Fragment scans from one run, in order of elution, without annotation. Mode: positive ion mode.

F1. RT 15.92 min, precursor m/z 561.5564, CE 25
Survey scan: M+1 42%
561.556 999
561.763 8
561.351 6
561.721 5
561.393 5

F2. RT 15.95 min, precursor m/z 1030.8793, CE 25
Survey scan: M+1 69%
102.128 999

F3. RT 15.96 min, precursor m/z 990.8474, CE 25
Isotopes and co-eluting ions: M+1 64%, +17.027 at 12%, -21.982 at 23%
88.112 999

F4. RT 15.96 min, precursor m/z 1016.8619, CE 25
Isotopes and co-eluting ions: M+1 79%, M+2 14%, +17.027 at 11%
88.112 999

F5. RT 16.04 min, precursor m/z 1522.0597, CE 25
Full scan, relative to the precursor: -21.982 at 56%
627.533 999
629.548 370
625.518 328
601.518 306
599.501 224
95.086 205
602.521 186
81.070 183
603.531 179
653.546 155
651.533 145
274.968 137
109.101 121
652.540 116
655.563 91
301.224 88
121.101 85
649.515 83
650.522 78
93.070 78
135.116 74
600.502 73
123.117 70
263.237 69
604.536 66
626.519 64
628.537 63
107.085 59

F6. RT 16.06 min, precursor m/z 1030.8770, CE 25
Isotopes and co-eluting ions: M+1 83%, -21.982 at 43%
102.128 999

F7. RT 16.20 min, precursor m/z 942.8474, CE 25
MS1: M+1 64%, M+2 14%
88.112 999

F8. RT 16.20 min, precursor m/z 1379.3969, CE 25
301.237 999
140.865 375
619.678 352
108.929 323
127.889 277

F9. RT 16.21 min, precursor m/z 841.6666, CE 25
841.666 999
301.238 165
184.073 141
81.070 77
95.086 69
541.435 64
197.209 56
180.167 56
789.672 55
86.057 54
404.290 53
110.931 51
599.505 50

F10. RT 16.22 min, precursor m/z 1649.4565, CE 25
575.502 999
547.471 814
549.487 642
573.486 460
523.471 443
601.518 280
347.039 151
95.086 116
263.237 115
81.070 100
109.101 72
123.117 58
83.086 55
211.205 50
97.101 43
245.226 41
239.237 35
85.101 34
237.221 34
301.214 30

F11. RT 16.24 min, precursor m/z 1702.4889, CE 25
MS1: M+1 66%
575.502 999
576.505 504
599.503 391
573.486 336
549.486 289
601.518 265
600.506 210
574.490 169
602.522 145
550.490 140
547.471 118
95.086 104
81.070 98
263.236 94
109.101 73
548.474 63
123.117 58
83.086 44
313.273 42
121.101 39
135.116 34
239.236 34
245.226 32
137.132 32
855.744 32
856.746 32

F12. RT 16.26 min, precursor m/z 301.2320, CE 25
78.248 999
112.593 882

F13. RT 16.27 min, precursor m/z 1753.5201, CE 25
601.517 999
599.502 960
575.502 781
602.521 532
600.506 501
576.505 395
263.236 159
95.086 154
81.070 151
109.101 103
123.117 77
121.101 62
245.226 60
83.086 59
337.273 54
135.117 53
882.760 52
881.757 50
265.252 46
573.486 45
149.132 43
97.101 43
137.132 42
319.263 37
339.288 36
93.070 36
107.086 35
855.742 35

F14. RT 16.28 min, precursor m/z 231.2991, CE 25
123.045 999
168.050 856
195.193 754
82.902 632

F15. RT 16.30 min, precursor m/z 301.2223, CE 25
132.821 999

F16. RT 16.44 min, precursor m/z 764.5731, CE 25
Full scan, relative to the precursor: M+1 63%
102.128 999
623.502 120

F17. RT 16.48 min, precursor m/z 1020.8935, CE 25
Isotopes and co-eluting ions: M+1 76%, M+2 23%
88.112 999
102.128 64

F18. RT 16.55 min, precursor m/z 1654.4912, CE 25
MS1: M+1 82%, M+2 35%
575.502 999
549.487 721
577.517 553
576.506 537
551.502 509
523.471 343
550.490 337
578.522 280
552.505 269
601.519 192
524.474 165
95.086 121
602.521 100
81.070 96
109.101 78
239.236 77
83.086 70
603.535 70
123.117 57
263.237 52
313.272 43
604.540 41
97.101 41
265.252 39
85.102 37
135.116 35
121.101 32

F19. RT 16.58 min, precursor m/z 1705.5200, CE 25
575.502 999
576.505 513
577.517 414
601.518 411
551.502 288
602.521 230
578.521 206
552.506 145
95.086 83
81.070 69
263.236 67
239.236 54
109.101 51
123.117 41
83.086 40
313.272 36
603.533 34
97.101 31
265.252 30

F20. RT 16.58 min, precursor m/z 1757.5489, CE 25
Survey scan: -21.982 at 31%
601.518 999
602.521 545
603.533 354
575.502 321
577.518 286
604.537 194
576.505 160
578.521 135
95.086 83
265.252 75
81.070 74
263.236 60
109.101 56
135.117 42
83.086 41
121.101 41
339.288 40
123.117 35
97.101 34

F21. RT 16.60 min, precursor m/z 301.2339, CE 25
281.943 999

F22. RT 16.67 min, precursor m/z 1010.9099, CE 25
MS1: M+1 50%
102.128 999

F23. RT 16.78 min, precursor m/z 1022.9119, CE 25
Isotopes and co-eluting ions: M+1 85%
88.112 999

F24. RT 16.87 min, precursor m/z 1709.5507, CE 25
577.517 999
578.521 523
603.534 386
551.502 277
604.537 217
552.505 128
95.086 61
265.252 61
575.503 43
239.236 43
81.070 40
109.101 38
83.086 37
579.533 33

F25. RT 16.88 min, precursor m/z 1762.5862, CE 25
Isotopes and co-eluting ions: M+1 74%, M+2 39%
603.533 999
604.537 533
577.518 524
578.521 266
601.518 187
605.549 173
575.502 133
629.549 103
606.552 98
602.522 95
265.252 91
95.086 88
81.070 70
576.506 65
109.101 60
579.533 59
630.553 58
83.086 50
97.101 45
631.565 41
135.117 40
121.101 36
123.117 35

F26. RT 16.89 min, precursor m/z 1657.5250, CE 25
551.502 999
577.517 625
552.505 498
578.521 348
239.236 72
95.086 53
83.086 41
579.532 38
109.101 37
81.070 30

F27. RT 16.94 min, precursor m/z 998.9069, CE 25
88.112 999
102.128 40

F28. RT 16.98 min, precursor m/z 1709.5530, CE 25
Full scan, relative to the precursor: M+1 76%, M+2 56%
577.517 999
603.534 481
551.502 345
575.502 213
579.533 208
95.086 54
605.550 50
239.237 43
265.252 41
109.101 40
81.070 40
83.086 36
601.518 33
549.488 33

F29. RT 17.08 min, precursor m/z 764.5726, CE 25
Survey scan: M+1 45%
102.128 999
623.502 128

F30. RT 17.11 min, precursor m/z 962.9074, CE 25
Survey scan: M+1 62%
102.128 999

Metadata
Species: Mus musculus
Instrument: Thermo Q Exactive Plus Orbitrap
Genotype: wild type
Time: 3 h NAC
Method: positive mode, reversed phase C18
Treatment: 24 h fasting then N-acetylcysteine
Material: liver
This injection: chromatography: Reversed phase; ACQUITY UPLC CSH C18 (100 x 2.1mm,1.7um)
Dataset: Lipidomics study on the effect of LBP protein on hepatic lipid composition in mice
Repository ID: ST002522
